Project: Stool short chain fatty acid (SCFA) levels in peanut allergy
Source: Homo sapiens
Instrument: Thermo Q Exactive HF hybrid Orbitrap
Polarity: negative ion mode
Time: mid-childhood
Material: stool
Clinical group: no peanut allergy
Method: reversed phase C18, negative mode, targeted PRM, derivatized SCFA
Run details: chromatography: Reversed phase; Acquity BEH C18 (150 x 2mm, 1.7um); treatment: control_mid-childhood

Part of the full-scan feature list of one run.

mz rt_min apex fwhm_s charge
212.982 6.43 1.6e4 5 -
321.122 6.43 1.5e4 4 -
174.030 6.43 3.2e4 9 -
194.076 6.43 2.1e4 41 -
296.090 6.43 1.9e4 7 -
291.085 6.43 1.8e4 12 -
282.084 6.43 1.7e4 16 -
337.117 6.43 1.7e4 5 -
249.074 6.43 1.6e4 8 -
303.085 6.43 1.5e4 3 -
154.927 6.44 1.9e4 40 -
275.906 6.44 1.5e4 6 -
228.963 6.44 1.5e4 9 -
234.912 6.45 1.7e4 8 -
225.055 6.45 1.5e4 3 -
257.068 6.45 3.3e4 4 -
265.890 6.45 1.6e4 3 -
251.995 6.45 1.5e4 6 -
170.870 6.45 1.5e4 8 -
229.937 6.45 1.5e4 5 -
254.079 6.46 1.5e4 7 -
178.025 6.46 1.4e4 4 -
187.073 6.46 2.5e4 29 -
210.063 6.46 1.5e4 1 -
187.928 6.47 1.7e4 7 -
226.995 6.47 1.6e4 6 -
250.085 6.47 1.4e4 2 -
220.147 6.47 1.4e4 3 -
259.084 6.48 1.7e4 6 -
279.100 6.48 1.6e4 3 -
245.104 6.48 1.5e4 2 -
332.111 6.48 1.5e4 2 -
162.019 6.49 1.4e4 4 -
163.940 6.49 1.1e4 2 -
284.090 6.50 2.5e4 36 -
264.100 6.50 1.9e4 24 -
306.121 6.50 1.6e4 2 -
227.966 6.50 1.2e4 3 -
240.074 6.50 2.0e4 11 -
279.110 6.50 2.0e4 14 -
228.099 6.50 2.0e4 3 -
326.137 6.50 1.9e4 14 -
202.109 6.50 1.7e4 4 -
199.039 6.50 1.6e4 14 -
172.072 6.50 1.5e4 2 -
238.058 6.50 1.4e4 3 -
268.084 6.50 1.4e4 3 -
182.921 6.51 2.1e4 10 -
154.923 6.51 1.4e4 2 -
249.089 6.52 1.6e4 4 -
191.930 6.52 2.2e4 8 -
216.830 6.52 1.5e4 5 -
181.051 6.53 3.0e4 38 -
174.030 6.53 3.0e4 9 -
339.132 6.53 2.7e4 28 -
330.132 6.53 2.5e4 56 -
195.067 6.53 2.4e4 4 -
308.100 6.53 2.3e4 5 -
313.117 6.53 2.3e4 19 -
245.068 6.53 2.2e4 10 -
208.062 6.53 2.2e4 15 -
331.116 6.53 2.2e4 6 -
275.126 6.53 2.1e4 9 -
197.046 6.53 2.1e4 10 -
225.078 6.53 2.0e4 3 -
224.057 6.53 2.0e4 5 -
187.081 6.53 2.0e4 9 -
294.121 6.53 2.0e4 11 -
337.117 6.53 1.9e4 5 -
290.101 6.53 1.9e4 1 -
273.074 6.53 1.9e4 3 -
228.052 6.53 1.9e4 4 -
296.090 6.53 1.8e4 6 -
346.127 6.53 1.8e4 5 -
279.085 6.53 1.8e4 4 -
289.937 6.53 1.8e4 18 -
210.063 6.53 1.8e4 5 -
186.043 6.53 1.7e4 6 -
198.041 6.53 1.7e4 4 -
178.025 6.53 1.7e4 4 -
211.047 6.53 1.7e4 7 -
295.095 6.53 1.7e4 3 -
206.093 6.53 1.7e4 5 -
217.092 6.53 1.6e4 13 -
249.110 6.54 2.0e4 6 -
282.084 6.54 2.0e4 4 -
151.014 6.54 1.7e4 2 -
191.076 6.54 1.6e4 2 -
321.122 6.54 1.8e4 8 -
323.137 6.54 1.3e4 3 -
297.122 6.55 1.5e4 5 -
261.074 6.55 1.8e4 8 -
236.115 6.55 1.5e4 5 -
310.116 6.55 1.4e4 2 -
163.025 6.56 2.1e4 10 -
254.079 6.56 1.6e4 2 -
326.137 6.56 1.5e4 4 -
213.055 6.56 1.4e4 3 -
306.111 6.56 1.4e4 2 -
247.924 6.57 1.6e4 19 -
238.058 6.57 1.5e4 5 -
192.060 6.58 2.3e4 23 -
317.100 6.58 2.0e4 1 -
161.056 6.58 2.0e4 2 -
215.034 6.58 1.8e4 4 -
226.995 6.58 1.8e4 7 -
244.120 6.58 1.6e4 3 -
327.132 6.58 1.6e4 3 -
251.995 6.58 1.6e4 3 -
282.084 6.58 1.5e4 10 -
187.039 6.58 1.5e4 3 -
288.122 6.58 2.4e4 42 -
261.099 6.58 2.3e4 15 -
268.084 6.58 1.9e4 4 -
228.099 6.58 1.9e4 15 -
197.058 6.58 1.8e4 7 -
228.052 6.58 1.8e4 12 -
260.090 6.58 1.8e4 10 -
156.077 6.58 1.7e4 7 -
173.065 6.58 1.7e4 14 -
291.085 6.58 1.6e4 6 -
249.063 6.58 1.6e4 6 -
279.085 6.58 1.5e4 2 -
295.095 6.58 1.5e4 5 -
265.106 6.58 1.5e4 3 -
226.110 6.58 1.4e4 10 -
233.087 6.58 1.4e4 3 -
170.072 6.58 1.4e4 2 -
204.934 6.59 1.8e4 6 -
172.072 6.59 1.7e4 22 -
170.012 6.59 1.3e4 3 -
163.907 6.59 2.0e4 38 -
255.822 6.60 2.8e4 47 -
167.836 6.60 2.6e4 26 -
163.896 6.60 1.5e4 2 -
292.058 6.60 1.4e4 2 -
371.901 6.61 4.0e4 159 -
234.912 6.61 1.6e4 7 -
170.870 6.61 1.4e4 2 -
190.014 6.61 1.2e4 2 -
229.937 6.61 1.2e4 2 -
228.963 6.61 1.8e4 2 -
232.944 6.61 1.4e4 5 -
225.078 6.61 1.6e4 1 -
296.090 6.62 1.4e4 3 -
189.923 6.62 1.2e4 2 -
182.921 6.62 2.0e4 4 -
184.036 6.62 1.7e4 2 -
212.982 6.62 1.6e4 10 -
216.830 6.62 1.5e4 5 -
326.137 6.64 1.6e4 6 -
160.892 6.64 1.2e4 2 -
187.072 6.65 2.5e4 7 -
265.890 6.65 1.8e4 3 -
300.902 6.65 1.4e4 2 -
332.111 6.66 1.5e4 6 -
159.981 6.66 1.5e4 9 -
199.083 6.66 1.3e4 4 -
226.050 6.66 1.2e4 1 -
174.030 6.66 2.2e4 4 -
170.072 6.66 1.7e4 2 -
233.984 6.67 2.5e4 29 -
205.867 6.67 1.8e4 11 -
187.941 6.67 2.0e4 19 -
300.902 6.68 1.7e4 12 -
279.085 6.68 1.5e4 6 -
191.930 6.69 1.6e4 4 -
249.089 6.69 1.6e4 5 -
236.115 6.69 1.6e4 2 -
199.047 6.69 1.4e4 3 -
251.995 6.69 1.5e4 5 -
179.034 6.69 1.4e4 2 -
241.050 6.70 2.3e4 21 -
279.100 6.70 2.3e4 32 -
261.099 6.70 2.3e4 13 -
245.068 6.70 2.0e4 4 -
268.084 6.70 2.0e4 4 -
261.074 6.70 2.0e4 18 -
276.074 6.70 1.9e4 3 -
197.046 6.70 1.9e4 6 -
224.057 6.70 1.7e4 4 -
269.089 6.70 1.6e4 10 -
215.077 6.70 1.5e4 2 -
291.111 6.70 1.4e4 2 -
243.947 6.70 1.3e4 2 -
254.068 6.70 1.3e4 5 -
275.906 6.70 1.4e4 3 -
272.090 6.70 2.4e4 50 -
275.126 6.70 2.3e4 27 -
246.063 6.70 2.3e4 24 -
317.100 6.70 2.3e4 7 -
188.067 6.70 2.2e4 10 -
342.132 6.70 2.2e4 11 -
195.067 6.70 2.1e4 9 -
326.101 6.70 2.0e4 4 -
206.076 6.70 2.0e4 6 -
277.094 6.70 1.9e4 6 -
255.110 6.70 1.8e4 4 -
295.095 6.70 1.8e4 6 -
187.039 6.70 1.7e4 3 -
163.025 6.70 1.7e4 4 -
249.110 6.70 1.7e4 6 -
321.122 6.70 1.7e4 3 -
327.133 6.70 1.6e4 4 -
306.121 6.70 1.5e4 7 -
259.084 6.70 1.4e4 2 -
308.100 6.70 1.4e4 3 -
304.116 6.71 1.7e4 5 -
306.111 6.71 1.7e4 7 -
171.957 6.71 1.6e4 4 -
228.963 6.71 1.4e4 6 -
295.106 6.71 2.0e4 9 -
154.923 6.72 1.5e4 2 -
492.181 6.73 2.7e4 19 -
268.880 6.73 1.5e4 2 -
235.074 6.73 1.3e4 1 -
163.940 6.73 1.2e4 3 -
174.030 6.73 2.4e4 6 -
340.116 6.73 1.9e4 9 -
297.122 6.73 1.8e4 9 -
198.041 6.73 1.7e4 2 -
197.058 6.73 1.6e4 2 -
191.931 6.73 1.5e4 3 -
291.111 6.73 1.2e4 2 -
251.090 6.74 1.3e4 2 -
355.127 6.74 1.2e4 2 -
216.830 6.74 1.2e4 3 -
261.851 6.74 2.2e4 69 -
262.912 6.74 2.2e4 68 -
169.833 6.74 1.6e4 4 -
162.019 6.74 1.6e4 3 -
257.819 6.74 2.7e4 50 -
337.117 6.75 2.5e4 14 -
326.137 6.75 2.2e4 16 -
254.079 6.75 2.2e4 18 -
271.131 6.75 2.2e4 3 -
290.101 6.75 2.1e4 4 -
202.109 6.75 2.0e4 10 -
244.120 6.75 2.0e4 10 -
306.111 6.75 1.8e4 1 -
249.110 6.75 1.7e4 2 -
249.089 6.75 1.6e4 2 -
173.065 6.75 1.5e4 4 -
161.055 6.76 1.9e4 34 -
248.887 6.76 1.5e4 14 -
204.934 6.76 1.4e4 3 -
241.892 6.76 2.0e4 29 -
221.079 6.77 2.1e4 10 -
251.995 6.77 1.5e4 3 -
226.995 6.77 1.4e4 8 -
291.884 6.77 1.2e4 2 -
163.025 6.77 1.8e4 2 -
184.036 6.77 1.5e4 5 -
238.058 6.78 1.4e4 2 -
271.131 6.78 1.3e4 2 -
226.927 6.79 1.4e4 2 -
289.937 6.80 1.6e4 17 -
328.904 6.80 1.4e4 4 -
268.084 6.80 1.6e4 3 -
294.121 6.80 1.4e4 2 -
210.063 6.80 1.3e4 3 -
191.930 6.81 1.7e4 2 -
251.995 6.81 1.4e4 2 -
386.231 6.81 1.3e4 3 -
211.047 6.81 1.9e4 11 -
249.089 6.81 1.8e4 3 -
245.068 6.81 1.8e4 6 -
332.111 6.81 1.5e4 2 -
174.030 6.82 2.3e4 4 -
169.833 6.82 1.6e4 3 -
159.893 6.82 1.5e4 2 -
209.935 6.82 1.3e4 4 -
228.963 6.82 1.3e4 2 -
349.937 6.82 1.2e4 2 -
197.923 6.82 2.7e4 171 -
432.237 6.82 1.4e4 3 -
266.883 6.83 1.7e4 4 -
191.930 6.83 1.3e4 2 -
226.927 6.83 1.1e4 2 -
199.921 6.84 1.3e4 2 -
213.063 6.84 2.5e4 12 -
304.105 6.84 2.3e4 17 -
327.133 6.84 2.2e4 4 -
151.025 6.84 2.2e4 59 -
199.039 6.84 2.1e4 10 -
217.092 6.84 2.1e4 9 -
197.046 6.84 1.9e4 6 -
228.052 6.84 1.6e4 5 -
204.934 6.85 1.8e4 4 -
268.880 6.85 1.5e4 3 -
227.967 6.85 1.3e4 2 -
170.870 6.85 1.2e4 3 -
249.110 6.85 2.1e4 9 -
156.077 6.85 1.9e4 9 -
161.055 6.85 1.9e4 9 -
323.138 6.85 1.8e4 5 -
199.047 6.85 1.6e4 5 -
173.065 6.85 1.5e4 5 -
202.109 6.85 1.5e4 1 -
265.106 6.85 1.5e4 5 -
275.906 6.85 1.4e4 2 -
191.931 6.86 1.6e4 3 -
171.957 6.86 1.4e4 6 -
232.944 6.86 1.4e4 3 -
205.867 6.87 1.7e4 13 -
292.873 6.87 1.4e4 2 -
216.830 6.87 1.3e4 2 -
209.079 6.87 1.7e4 3 -
247.924 6.87 1.7e4 13 -
163.897 6.87 1.7e4 5 -
174.030 6.88 3.0e4 2 -
258.111 6.88 2.4e4 55 -
205.966 6.88 2.0e4 55 -
156.975 6.88 1.8e4 13 -
268.105 6.88 1.8e4 12 -
250.084 6.88 1.5e4 1 -
225.055 6.88 1.4e4 7 -
355.127 6.88 1.4e4 2 -
215.077 6.88 1.4e4 2 -
202.109 6.88 1.4e4 3 -
268.084 6.90 2.2e4 3 -
340.116 6.90 2.1e4 10 -
331.116 6.90 2.0e4 2 -
182.093 6.90 1.9e4 2 -
251.115 6.90 1.5e4 3 -
346.127 6.90 1.5e4 2 -
378.919 6.90 1.9e4 25 -
212.982 6.91 1.8e4 3 -
216.830 6.91 1.3e4 2 -
174.030 6.91 2.5e4 3 -
292.131 6.91 2.2e4 5 -
163.025 6.91 2.2e4 12 -
209.104 6.91 2.1e4 40 -
269.089 6.91 1.9e4 6 -
228.099 6.91 1.9e4 10 -
199.039 6.91 1.8e4 5 -
278.116 6.91 1.7e4 2 -
283.131 6.91 1.4e4 2 -
244.120 6.92 2.2e4 6 -
233.984 6.92 2.1e4 8 -
188.067 6.92 2.0e4 3 -
197.058 6.92 1.8e4 16 -
279.110 6.92 1.7e4 5 -
191.930 6.92 1.7e4 3 -
191.076 6.92 1.6e4 3 -
173.023 6.92 1.4e4 2 -
266.883 6.92 1.3e4 2 -
220.147 6.92 1.6e4 3 -
228.963 6.92 1.3e4 5 -
204.934 6.93 1.6e4 4 -
191.931 6.93 1.6e4 5 -
174.030 6.94 2.2e4 2 -
319.105 6.94 1.2e4 2 -
232.944 6.94 1.7e4 6 -
154.898 6.94 1.3e4 4 -
288.937 6.94 2.0e4 27 -
275.906 6.94 1.6e4 7 -
208.063 6.95 2.6e4 4 -
194.076 6.95 2.5e4 15 -
264.100 6.95 2.4e4 13 -
304.117 6.95 2.4e4 2 -
206.076 6.95 2.3e4 16 -
225.078 6.95 2.2e4 9 -
241.050 6.95 2.1e4 7 -
263.079 6.95 2.1e4 19 -
161.056 6.95 2.0e4 6 -
294.121 6.95 1.9e4 8 -
197.046 6.95 1.8e4 3 -
151.025 6.95 1.7e4 5 -
187.039 6.95 1.7e4 4 -
235.074 6.95 1.6e4 4 -
271.131 6.95 1.5e4 3 -
282.085 6.95 1.5e4 3 -
154.923 6.95 1.4e4 4 -
163.940 6.95 1.3e4 5 -
172.072 6.96 1.6e4 3 -
190.014 6.96 1.2e4 2 -
169.833 6.97 1.8e4 5 -
187.941 6.97 2.0e4 14 -
283.106 6.98 2.0e4 32 -
266.883 6.98 1.7e4 2 -
199.921 6.98 1.3e4 4 -
182.921 6.98 2.7e4 20 -
217.092 6.99 1.8e4 7 -
306.121 6.99 1.7e4 6 -
290.126 6.99 1.5e4 3 -
259.084 7.00 1.6e4 3 -
265.890 7.00 1.5e4 4 -
191.931 7.00 1.6e4 3 -
182.899 7.00 1.3e4 3 -
227.094 7.00 2.4e4 40 -
184.051 7.00 1.8e4 5 -
211.062 7.01 3.1e4 27 -
199.899 7.01 2.3e4 69 -
261.099 7.01 1.9e4 10 -
191.076 7.01 1.6e4 3 -
247.924 7.01 1.3e4 2 -
265.084 7.01 2.5e4 44 -
300.902 7.01 1.7e4 6 -
191.946 7.02 2.6e4 97 -
